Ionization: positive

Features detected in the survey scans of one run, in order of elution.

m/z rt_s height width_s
695.722 989 1.2e1 6
555.564 990 3.4e1 15
567.571 990 3.1e1 10
609.616 990 3.0e1 8
702.694 990 2.8e1 14
716.694 990 2.5e1 6
496.486 990 2.3e1 5
494.477 990 2.1e1 6
601.538 990 2.1e1 9
259.159 990 1.6e1 5
664.663 990 4.7e1 6
524.512 990 3.9e1 3
716.717 990 2.2e1 3
401.941 990 1.7e1 6
186.152 990 1.6e1 13
362.937 990 1.6e1 3
676.672 991 4.8e1 11
536.524 991 3.7e1 5
537.512 991 2.4e1 8
430.916 991 2.3e1 5
639.665 991 1.9e1 6
485.344 991 1.8e1 5
604.573 991 4.9e1 6
558.494 991 2.4e1 11
591.562 992 3.8e1 8
515.368 992 2.5e1 5
615.568 992 2.2e1 3
588.545 992 4.5e1 8
539.543 992 2.7e1 10
443.329 992 2.5e1 5
645.611 992 2.4e1 5
532.476 992 2.3e1 3
627.558 992 1.9e1 3
625.545 992 1.7e1 5
597.492 992 1.5e1 4
509.476 992 1.3e1 5
565.549 993 3.3e1 12
124.089 993 1.4e1 8
655.590 993 1.3e1 4
540.546 993 4.7e1 8
413.274 993 4.7e1 17
576.544 993 4.6e1 5
560.509 993 3.1e1 13
652.680 993 3.1e1 4
677.680 993 2.4e1 3
714.681 993 1.8e1 3
186.150 993 1.8e1 4
748.761 993 1.2e1 3
644.608 994 3.9e1 5
619.594 994 3.2e1 4
635.624 994 3.2e1 7
637.633 994 3.0e1 4
362.923 994 2.7e1 5
656.616 994 2.3e1 4
684.630 994 2.2e1 5
598.624 994 2.0e1 4
710.651 994 1.3e1 5
616.575 994 3.9e1 8
548.512 994 3.6e1 17
526.529 994 3.5e1 7
674.649 994 3.5e1 4
595.604 994 3.3e1 6
577.554 994 2.9e1 4
556.577 994 2.4e1 11
520.482 994 2.4e1 4
419.310 994 1.9e1 2
184.986 994 1.8e1 4
661.472 994 1.4e1 4
538.525 995 4.4e1 8
441.300 995 3.5e1 9
623.630 995 2.2e1 5
689.684 995 1.7e1 4
498.510 995 1.7e1 8
545.365 995 1.1e1 5
466.424 995 1.0e1 4
658.626 996 3.7e1 9
563.530 996 2.8e1 10
603.558 996 2.6e1 7
546.497 996 2.3e1 4
716.708 996 1.5e1 5
500.510 996 1.3e1 3
173.077 996 1.2e1 7
634.632 996 5.4e1 12
589.537 996 3.0e1 9
565.541 996 2.8e1 4
597.606 996 2.7e1 5
541.541 996 2.0e1 10
684.640 996 2.0e1 5
547.497 996 1.6e1 7
698.663 996 1.6e1 2
136.026 996 1.2e1 6
690.689 997 3.9e1 14
542.561 997 2.0e1 7
685.661 997 1.7e1 7
660.645 997 4.2e1 4
610.190 997 3.9e1 3
638.654 997 3.8e1 7
690.671 997 3.5e1 4
647.635 997 2.7e1 7
622.630 998 5.3e1 5
646.620 998 4.9e1 14
630.587 998 3.9e1 5
664.659 998 3.8e1 5
570.593 998 2.9e1 10
617.582 998 2.8e1 6
512.516 998 2.7e1 22
399.311 998 2.4e1 4
521.478 998 1.9e1 8
554.568 998 4.7e1 3
625.658 998 2.3e1 8
686.661 998 2.3e1 7
550.534 999 4.2e1 6
588.553 999 3.3e1 5
534.506 999 3.2e1 5
443.331 999 3.1e1 4
674.665 999 2.8e1 5
512.528 999 2.4e1 4
427.299 999 2.2e1 4
601.537 999 2.2e1 7
112.089 999 1.9e1 17
383.286 999 1.6e1 5
634.620 999 5.0e1 5
676.682 999 3.4e1 3
215.126 999 3.3e1 13
704.688 999 2.9e1 4
643.588 999 2.4e1 2
549.501 999 2.3e1 4
625.202 999 2.2e1 12
584.610 999 1.9e1 7
712.673 999 1.5e1 6
569.452 999 1.1e1 5
664.671 1000 4.3e1 13
624.637 1000 4.2e1 4
595.600 1000 3.8e1 9
672.645 1000 3.1e1 7
563.542 1000 2.9e1 5
691.696 1000 2.2e1 6
716.695 1000 2.2e1 11
708.725 1000 2.1e1 5
638.223 1000 2.1e1 4
559.393 1000 1.5e1 5
558.502 1000 1.5e1 3
578.558 1000 5.4e1 4
688.685 1000 3.4e1 4
537.510 1000 2.7e1 3
638.209 1000 2.5e1 7
601.552 1000 2.1e1 6
718.725 1000 2.1e1 4
355.282 1000 2.1e1 8
627.185 1000 1.4e1 3
562.539 1001 4.3e1 8
574.527 1001 3.5e1 7
607.602 1001 3.1e1 3
586.530 1001 2.5e1 15
616.583 1001 4.3e1 5
645.613 1001 2.6e1 7
649.648 1001 2.6e1 6
485.352 1001 2.3e1 3
326.873 1001 1.5e1 5
504.447 1001 1.3e1 4
648.633 1002 4.7e1 4
399.307 1002 3.5e1 4
652.678 1002 3.3e1 3
496.486 1002 2.1e1 4
525.509 1002 1.8e1 6
638.647 1002 4.2e1 6
167.035 1002 3.5e1 3
700.658 1002 3.3e1 4
553.548 1002 2.9e1 12
520.261 1002 2.7e1 3
261.147 1002 2.7e1 4
103.958 1002 2.3e1 5
535.499 1002 1.9e1 5
124.090 1002 1.1e1 5
105.957 1002 1.1e1 10
596.614 1003 4.7e1 8
704.700 1003 2.7e1 5
629.578 1003 2.6e1 4
569.594 1003 2.4e1 4
421.331 1003 1.3e1 4
576.539 1003 4.5e1 9
656.621 1003 2.8e1 9
430.912 1003 2.6e1 4
612.643 1003 1.9e1 5
680.711 1003 1.9e1 8
507.467 1003 1.5e1 9
501.865 1003 1.2e1 6
482.474 1003 1.1e1 5
554.574 1004 4.3e1 3
615.144 1004 3.5e1 9
784.596 1004 3.0e1 4
633.617 1004 3.0e1 6
534.494 1004 2.8e1 5
635.628 1004 2.7e1 9
706.708 1004 2.5e1 8
626.194 1004 2.3e1 9
572.504 1004 2.1e1 4
627.208 1004 1.8e1 4
102.092 1004 1.5e1 5
197.975 1004 1.3e1 9
607.592 1004 3.7e1 6
624.646 1004 3.7e1 4
371.319 1004 3.5e1 4
579.573 1004 2.9e1 3
670.624 1004 2.4e1 3
615.560 1004 2.2e1 3
401.941 1004 2.2e1 6
625.537 1004 1.6e1 4
184.983 1004 1.0e1 6
605.574 1005 3.3e1 11
546.507 1005 2.8e1 7
704.713 1005 2.8e1 4
573.509 1005 2.7e1 4
338.339 1005 2.4e1 4
720.735 1005 2.3e1 3
639.652 1005 2.3e1 6
590.568 1005 5.4e1 6
362.931 1005 2.5e1 8
651.665 1005 2.4e1 6
469.920 1005 2.2e1 12
549.515 1005 2.1e1 4
648.647 1006 5.0e1 7
644.600 1006 3.6e1 6
601.544 1006 2.9e1 4
672.640 1006 2.9e1 6
621.445 1006 2.6e1 4
653.666 1006 1.8e1 5
685.611 1006 1.5e1 4
236.987 1006 1.2e1 5
419.309 1006 1.2e1 5
229.144 1006 4.3e1 8
524.515 1006 3.6e1 12
597.625 1006 2.5e1 3
661.647 1006 2.3e1 7
555.571 1006 2.0e1 5
568.583 1007 5.0e1 13
576.546 1007 4.9e1 4
619.603 1007 3.1e1 12
443.330 1007 2.7e1 6
584.614 1007 1.7e1 3
170.098 1007 1.7e1 8
550.527 1007 4.4e1 6
609.606 1007 3.9e1 8
593.585 1007 3.7e1 7
635.621 1007 3.3e1 4
496.480 1007 2.4e1 4
457.308 1007 1.6e1 5
498.896 1007 1.5e1 11
614.553 1008 3.9e1 5
602.558 1008 3.9e1 6
600.542 1008 3.3e1 6
637.631 1008 3.0e1 7
617.589 1008 2.3e1 4
605.892 1008 2.0e1 7
511.486 1008 1.6e1 7
726.707 1008 1.4e1 6
484.501 1008 1.0e1 4
273.168 1008 4.8e1 18
616.572 1008 4.4e1 6
676.668 1008 4.1e1 17
602.568 1008 3.9e1 12
567.553 1008 3.4e1 6
577.540 1008 3.0e1 15
469.929 1008 2.7e1 6
569.570 1008 2.5e1 4
186.153 1008 1.8e1 7
421.337 1008 1.8e1 5
197.976 1008 1.6e1 7
326.876 1008 1.4e1 4
385.288 1008 1.3e1 2
185.114 1008 1.0e1 5
427.293 1009 3.9e1 2
702.687 1009 3.7e1 5
628.578 1009 3.0e1 4
512.527 1009 2.4e1 7
338.347 1009 2.2e1 4
547.509 1009 2.0e1 5
659.620 1009 1.9e1 8
717.711 1009 1.6e1 3
149.933 1009 1.1e1 5
441.306 1009 4.2e1 4
624.648 1009 4.2e1 4
638.649 1009 4.1e1 9
672.648 1009 3.9e1 3
548.516 1009 3.8e1 7
633.598 1009 2.8e1 5
692.706 1009 2.7e1 4
706.699 1009 2.6e1 6
509.484 1009 1.4e1 9
136.025 1009 1.3e1 4
610.614 1010 5.0e1 5
674.656 1010 3.9e1 8
567.570 1010 2.9e1 4
555.559 1010 2.4e1 5
217.106 1010 2.2e1 5
716.709 1010 2.1e1 8
541.555 1010 2.0e1 6
720.742 1010 1.9e1 4
124.091 1010 1.4e1 7
508.926 1010 1.2e1 4
588.544 1010 4.3e1 5
660.638 1010 4.3e1 12
616.581 1010 3.9e1 6
399.311 1010 3.3e1 6
546.499 1010 2.7e1 3
537.916 1010 1.7e1 4
498.892 1010 1.6e1 5
359.237 1010 1.5e1 3
103.959 1010 1.4e1 8
590.563 1011 4.9e1 5
702.675 1011 3.4e1 4
597.622 1011 3.4e1 4
565.548 1011 2.8e1 6
560.512 1011 2.7e1 7
575.418 1011 1.6e1 4
570.464 1011 1.5e1 4
112.087 1011 1.5e1 7
610.633 1011 4.8e1 3
678.686 1011 4.1e1 9
664.668 1011 4.0e1 4
581.585 1011 3.7e1 11
540.546 1011 3.6e1 7
522.500 1011 3.0e1 9
146.986 1011 2.4e1 8
765.490 1011 1.7e1 5
536.510 1012 5.0e1 8
607.598 1012 3.8e1 7
574.525 1012 3.6e1 4
182.193 1012 2.9e1 8
520.479 1012 2.1e1 3
556.485 1012 1.9e1 4
394.308 1012 1.8e1 4
515.361 1012 1.7e1 5
857.214 1012 1.3e1 4
136.020 1012 1.3e1 4
215.129 1012 2.9e1 8
661.633 1012 2.7e1 4
718.720 1012 2.7e1 6
186.150 1012 2.3e1 7
635.630 1013 3.5e1 8
614.566 1013 3.2e1 9
617.572 1013 3.0e1 5
551.528 1013 2.7e1 4
355.274 1013 2.3e1 5
654.600 1013 2.0e1 3
511.497 1013 1.9e1 5
856.204 1013 1.4e1 3
514.542 1013 1.2e1 5
540.410 1013 1.1e1 3
550.532 1013 5.1e1 9
427.283 1013 4.5e1 8
644.604 1013 4.3e1 4
548.521 1013 4.2e1 5
664.679 1013 4.1e1 4
615.549 1013 3.1e1 6
584.517 1013 1.9e1 4
482.462 1013 1.8e1 5
147.935 1013 1.1e1 6
562.528 1014 4.3e1 14
579.561 1014 3.4e1 2
560.523 1014 3.2e1 4
601.537 1014 2.8e1 6
575.529 1014 2.8e1 8
566.887 1014 1.8e1 6
624.195 1014 1.4e1 4
690.680 1014 4.6e1 7
646.625 1014 4.2e1 3
642.591 1014 3.5e1 8
545.120 1014 2.8e1 5
631.585 1014 2.4e1 7
568.573 1015 5.4e1 5
273.168 1015 4.6e1 6
524.524 1015 3.9e1 7
674.649 1015 3.3e1 5
430.918 1015 3.1e1 19
557.099 1015 2.9e1 4
485.343 1015 1.8e1 4
564.198 1015 4.8e1 4
607.589 1015 4.3e1 7
688.672 1015 4.1e1 7
692.696 1015 3.5e1 6
510.501 1015 2.8e1 4
545.109 1015 2.7e1 4
487.372 1015 2.6e1 4
553.179 1015 2.4e1 4
555.560 1015 1.9e1 2
559.097 1015 1.7e1 3
496.481 1015 1.7e1 4
638.659 1016 4.9e1 4
536.521 1016 4.2e1 4
519.140 1016 3.7e1 5
686.660 1016 3.0e1 4
651.648 1016 2.9e1 6
542.569 1016 2.5e1 11
623.636 1016 2.4e1 3
716.698 1016 2.1e1 4
744.723 1016 2.1e1 5
614.559 1016 4.2e1 11
690.695 1016 3.4e1 4
362.926 1016 2.9e1 10
